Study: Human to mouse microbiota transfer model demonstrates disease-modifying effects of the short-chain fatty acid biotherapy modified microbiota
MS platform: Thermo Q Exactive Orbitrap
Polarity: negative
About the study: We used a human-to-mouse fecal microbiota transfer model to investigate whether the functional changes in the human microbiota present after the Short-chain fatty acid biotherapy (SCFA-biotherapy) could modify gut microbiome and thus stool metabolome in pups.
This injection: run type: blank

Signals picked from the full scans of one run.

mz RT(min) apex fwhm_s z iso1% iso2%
344.8516 15.57 2.1e5 57 - - -
426.7970 15.67 2.1e5 38 - - -
326.8509 15.68 2.5e5 52 - - -
204.9129 15.73 7.3e5 177 - - -
98.9666 15.86 2.1e5 9 - - -
360.8254 15.86 1.7e5 69 - - -
382.8172 15.90 1.5e5 47 - - -
260.8796 15.92 3.0e5 148 - - -
108.0422 15.97 1.3e6 15 - - -
286.0783 16.00 3.7e5 115 - - -
90.9712 16.01 1.9e6 168 - - -
442.7719 16.03 1.9e5 59 - - -
489.3025 16.11 3.5e5 211 - - -
98.9666 16.12 2.2e5 99 - - -
90.9712 16.16 1.8e6 23 - - -
97.9836 16.31 1.9e5 24 - - -
247.0305 16.37 3.0e5 16 - - -
480.7360 16.39 1.8e5 87 - - -
458.7481 16.42 1.9e5 90 - - -
398.7909 16.44 1.8e5 104 - - -
116.9721 16.47 1.8e5 8 - - -
116.9457 16.50 1.7e5 6 - - -
95.9801 16.53 2.0e5 252 - - -
90.9712 16.55 1.9e6 19 - - -
200.9416 16.58 1.0e6 106 - - -
116.9741 16.58 1.8e5 6 - - -
116.9672 16.59 2.0e5 28 - - -
342.8247 16.64 3.1e5 118 - - -
360.7974 16.66 1.9e5 46 - - -
141.9734 16.67 4.7e5 63 - - -
520.7560 16.67 1.6e5 57 - - -
374.7724 16.69 4.8e5 42 - - -
161.9522 16.69 4.3e5 65 - - -
118.9633 16.69 1.8e5 60 - - -
198.9049 16.70 3.2e6 54 1 3 -
220.8868 16.70 2.5e6 74 - - -
714.4757 16.70 1.8e5 70 - - -
160.9353 16.70 1.6e5 65 - - -
116.9594 16.72 2.1e7 72 - - -
182.9310 16.72 1.4e6 89 - - -
